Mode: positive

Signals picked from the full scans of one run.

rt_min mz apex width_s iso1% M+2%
13.45 102.955 1.0e1 9 - -
13.45 100.430 9.5e0 8 - -
13.45 281.037 9.1e0 9 - -
13.45 126.963 8.1e0 11 - -
13.47 108.906 9.1e0 10 - -
13.48 111.118 1.3e1 8 - -
13.50 241.881 2.6e1 22 - -
13.50 156.991 1.7e1 4 - -
13.52 282.275 2.5e1 7 - -
13.52 142.990 2.3e1 18 - -
13.52 199.168 2.2e1 6 - -
13.52 185.983 8.5e0 7 - -
13.52 260.883 6.7e0 8 - -
13.52 109.967 6.1e0 6 - -
13.54 149.021 1.4e1 22 - -
13.54 125.967 9.1e0 16 - -
13.55 639.272 2.4e1 7 - -
13.55 250.860 2.1e1 14 - -
13.55 135.969 1.9e1 15 - -
13.55 747.555 1.1e1 6 - -
13.55 267.886 1.0e1 7 - -
13.57 103.958 1.4e1 26 - -
13.57 528.407 7.0e0 11 - -
13.59 482.408 1.6e1 16 - -
13.59 283.262 1.5e1 13 - -
13.59 153.126 1.3e1 6 - -
13.59 144.957 1.1e1 10 - -
13.60 199.179 5.1e0 7 - -
13.62 116.966 1.6e1 9 - -
13.62 108.903 1.1e1 20 - -
13.62 178.995 5.1e0 6 - -
13.62 101.324 5.1e0 4 - -
13.64 113.017 1.8e1 4 - -
13.65 133.924 6.1e0 12 - -
13.65 672.514 6.0e0 6 - -
13.67 396.319 1.0e1 7 - -
13.69 184.919 8.1e0 9 - -
13.71 245.880 2.6e1 9 - -
13.71 187.927 2.1e1 10 - -
13.71 154.965 1.3e1 15 - -
